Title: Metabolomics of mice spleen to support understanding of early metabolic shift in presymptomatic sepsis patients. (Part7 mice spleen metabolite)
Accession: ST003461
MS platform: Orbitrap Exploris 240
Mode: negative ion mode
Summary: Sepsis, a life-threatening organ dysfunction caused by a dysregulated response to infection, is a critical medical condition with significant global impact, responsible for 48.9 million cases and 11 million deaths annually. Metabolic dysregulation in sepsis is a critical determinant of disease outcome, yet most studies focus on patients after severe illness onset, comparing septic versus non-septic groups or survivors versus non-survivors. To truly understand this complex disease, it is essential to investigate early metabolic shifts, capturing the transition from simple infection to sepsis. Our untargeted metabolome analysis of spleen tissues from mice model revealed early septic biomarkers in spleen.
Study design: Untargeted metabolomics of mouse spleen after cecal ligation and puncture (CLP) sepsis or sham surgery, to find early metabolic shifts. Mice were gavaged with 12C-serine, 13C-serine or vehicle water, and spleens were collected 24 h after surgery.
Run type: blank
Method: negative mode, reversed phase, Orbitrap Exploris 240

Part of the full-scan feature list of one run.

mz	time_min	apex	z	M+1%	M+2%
324.908	13.54	2.8e4	-	-	-
319.890	13.55	3.3e4	-	-	-
130.984	13.55	3.1e4	-	-	-
488.779	13.55	2.8e4	-	-	-
191.843	13.55	2.2e4	-	-	-
260.917	13.56	4.4e4	-	-	-
350.858	13.56	3.6e4	-	-	-
117.000	13.56	3.4e4	-	-	-
500.784	13.56	3.3e4	-	-	-
483.791	13.56	3.3e4	-	-	-
608.735	13.56	3.2e4	-	-	-
355.850	13.56	3.1e4	-	-	-
157.863	13.56	2.9e4	-	-	-
187.873	13.57	3.3e4	-	-	-
497.813	13.57	2.5e4	-	-	-
452.923	13.59	4.0e4	-	-	-
509.798	13.59	3.1e4	-	-	-
248.922	13.59	2.9e4	-	-	-
579.813	13.60	3.6e4	-	-	-
437.814	13.60	3.2e4	-	-	-
206.966	13.60	3.1e4	-	-	-
86.947	13.60	2.7e4	-	-	-
342.825	13.60	2.6e4	-	-	-
216.870	13.61	5.5e4	-	-	-
162.934	13.61	4.5e4	-	-	-
414.851	13.61	3.3e4	-	-	-
388.890	13.61	3.1e4	-	-	-
468.816	13.61	3.0e4	-	-	-
324.846	13.61	2.8e4	-	-	-
602.765	13.61	2.8e4	-	-	-
397.138	13.61	2.3e4	-	-	-
155.897	13.62	4.2e4	-	-	-
544.819	13.62	3.5e4	-	-	-
231.871	13.62	3.4e4	-	-	-
526.810	13.62	3.4e4	-	-	-
260.902	13.62	3.1e4	-	-	-
404.954	13.62	3.0e4	-	-	-
228.897	13.62	2.9e4	-	-	-
171.947	13.62	2.8e4	-	-	-
611.717	13.63	4.0e4	-	-	-
